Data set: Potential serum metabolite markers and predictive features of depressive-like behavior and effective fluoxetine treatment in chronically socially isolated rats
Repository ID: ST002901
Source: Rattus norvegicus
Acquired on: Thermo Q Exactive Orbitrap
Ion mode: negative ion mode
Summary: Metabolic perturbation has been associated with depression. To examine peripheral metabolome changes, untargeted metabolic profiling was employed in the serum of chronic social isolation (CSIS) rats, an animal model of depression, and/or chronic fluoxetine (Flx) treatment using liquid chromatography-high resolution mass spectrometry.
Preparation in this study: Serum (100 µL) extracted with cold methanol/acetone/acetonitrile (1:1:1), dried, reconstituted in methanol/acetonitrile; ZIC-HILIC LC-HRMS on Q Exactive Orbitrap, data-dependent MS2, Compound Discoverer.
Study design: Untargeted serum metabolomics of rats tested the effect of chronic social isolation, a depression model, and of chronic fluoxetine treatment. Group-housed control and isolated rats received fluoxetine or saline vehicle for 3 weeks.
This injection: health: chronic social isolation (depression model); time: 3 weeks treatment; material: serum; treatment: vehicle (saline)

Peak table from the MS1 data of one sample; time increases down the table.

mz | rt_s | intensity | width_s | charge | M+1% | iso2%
255.9924 | 212 | 1.3e5 | 22 | - | - | -
593.3707 | 212 | 1.3e5 | 16 | - | - | -
144.9245 | 212 | 1.2e5 | 19 | - | - | -
311.1683 | 212 | 1.2e5 | 22 | - | - | -
166.0518 | 212 | 1.1e5 | 13 | - | - | -
140.9874 | 212 | 1.1e5 | 13 | - | - | -
63.9925 | 212 | 1.0e5 | 19 | - | - | -
205.0723 | 212 | 9.9e4 | 22 | - | - | -
135.0306 | 212 | 9.5e4 | 19 | - | - | -
339.1995 | 212 | 9.3e4 | 19 | - | - | -
198.0234 | 212 | 9.1e4 | 19 | - | - | -
159.0309 | 212 | 8.8e4 | 22 | - | - | -
157.0152 | 212 | 8.2e4 | 26 | - | - | -
130.0519 | 212 | 7.8e4 | 13 | - | - | -
147.0673 | 212 | 7.4e4 | 19 | - | - | -
173.0463 | 212 | 6.5e4 | 19 | - | - | -
122.9771 | 215 | 5.3e5 | 22 | - | - | -
91.0043 | 215 | 5.3e5 | 39 | - | - | -
162.0571 | 215 | 3.7e5 | 16 | - | - | -
118.9054 | 215 | 3.5e5 | 26 | - | - | -
171.9835 | 215 | 2.4e5 | 13 | - | - | -
83.0255 | 215 | 1.9e5 | 19 | - | - | -
181.0726 | 215 | 1.8e5 | 13 | - | - | -
79.9579 | 215 | 1.4e5 | 10 | - | - | -
89.0342 | 215 | 1.2e5 | 19 | - | - | -
79.9551 | 215 | 1.1e5 | 22 | - | - | -
246.0077 | 215 | 1.0e5 | 19 | - | - | -
125.9302 | 215 | 8.2e4 | 22 | - | - | -
92.0264 | 215 | 7.6e4 | 13 | - | - | -
230.0225 | 218 | 4.5e5 | 10 | - | - | -
134.8959 | 218 | 3.0e5 | 16 | - | - | -
155.8751 | 218 | 1.3e5 | 16 | - | - | -
217.0702 | 218 | 1.3e5 | 16 | - | - | -
178.8812 | 218 | 1.1e5 | 26 | - | - | -
287.0578 | 221 | 4.6e5 | 16 | - | - | -
162.8950 | 221 | 6.8e4 | 13 | - | - | -
218.9966 | 221 | 6.6e4 | 13 | - | - | -
180.8797 | 221 | 3.5e4 | 19 | - | - | -
185.0229 | 228 | 4.5e5 | 13 | - | - | -
239.0775 | 228 | 1.7e5 | 13 | - | - | -
149.0465 | 228 | 1.5e5 | 20 | - | - | -
187.0200 | 228 | 1.4e5 | 13 | - | - | -
301.9587 | 228 | 1.3e5 | 16 | - | - | -
181.0185 | 228 | 1.3e5 | 16 | - | - | -
289.0023 | 228 | 1.2e5 | 23 | - | - | -
195.8115 | 228 | 1.0e5 | 10 | - | - | -
197.8085 | 228 | 1.0e5 | 13 | - | - | -
190.0188 | 228 | 5.0e4 | 16 | - | - | -
297.1189 | 228 | 4.4e4 | 13 | - | - | -
365.0704 | 228 | 3.7e4 | 10 | - | - | -
252.0361 | 228 | 2.5e4 | 16 | - | - | -
219.0574 | 228 | 1.7e4 | 29 | - | - | -
349.1503 | 228 | 1.6e4 | 36 | - | - | -
163.0081 | 228 | 1.5e4 | 20 | - | - | -
382.2558 | 231 | 4.9e5 | 13 | - | - | -
209.0420 | 231 | 4.3e5 | 16 | 1 | 8 | -
230.0130 | 231 | 1.7e5 | 26 | 1 | 7 | -
244.0634 | 231 | 1.6e5 | 16 | - | - | -
212.0417 | 231 | 1.5e5 | 23 | - | - | -
116.0366 | 231 | 1.5e5 | 16 | - | - | -
74.0249 | 231 | 8.7e4 | 19 | - | - | -
257.0779 | 231 | 6.3e4 | 13 | - | - | -
357.0826 | 231 | 3.8e4 | 13 | - | - | -
98.0257 | 231 | 3.7e4 | 13 | - | - | -
243.0670 | 231 | 3.0e4 | 13 | - | - | -
170.0467 | 231 | 2.2e4 | 19 | - | - | -
187.8618 | 231 | 1.9e4 | 49 | - | - | -
124.0416 | 231 | 1.8e4 | 16 | - | - | -
412.1171 | 231 | 1.6e4 | 20 | - | - | -
203.9976 | 234 | 4.7e5 | 23 | 1 | 6 | 5
144.0677 | 234 | 7.2e4 | 16 | - | - | -
274.0738 | 234 | 4.5e4 | 20 | - | - | -
251.0522 | 234 | 3.8e4 | 13 | - | - | -
260.0233 | 234 | 2.6e4 | 23 | - | - | -
420.0782 | 234 | 2.5e4 | 13 | - | - | -
304.0843 | 234 | 2.0e4 | 13 | - | - | -
61.9997 | 234 | 1.6e4 | 16 | - | - | -
107.0515 | 234 | 1.3e4 | 13 | - | - | -
292.0856 | 234 | 1.2e4 | 36 | - | - | -
265.0676 | 238 | 5.0e5 | 13 | - | - | -
88.0410 | 238 | 4.6e5 | 10 | - | - | -
186.0463 | 238 | 3.7e5 | 42 | - | - | -
277.0734 | 238 | 1.9e5 | 23 | 1 | 14 | -
124.9852 | 238 | 1.1e5 | 13 | - | - | -
202.0727 | 238 | 9.7e4 | 13 | - | - | -
307.0840 | 238 | 9.4e4 | 20 | - | - | -
248.0772 | 238 | 7.0e4 | 13 | - | - | -
284.0887 | 238 | 5.3e4 | 10 | - | - | -
85.0299 | 238 | 4.6e4 | 19 | - | - | -
214.8806 | 238 | 4.5e4 | 23 | - | - | -
233.0127 | 238 | 4.4e4 | 23 | - | - | -
248.9220 | 238 | 4.1e4 | 23 | - | - | -
204.0881 | 238 | 3.9e4 | 16 | - | - | -
162.9409 | 238 | 3.7e4 | 16 | - | - | -
298.0779 | 238 | 3.5e4 | 16 | - | - | -
439.2253 | 238 | 3.4e4 | 20 | - | - | -
122.8955 | 238 | 2.5e4 | 19 | - | - | -
167.0237 | 238 | 2.1e4 | 10 | - | - | -
226.0574 | 238 | 1.9e4 | 16 | - | - | -
642.3860 | 238 | 1.9e4 | 16 | - | - | -
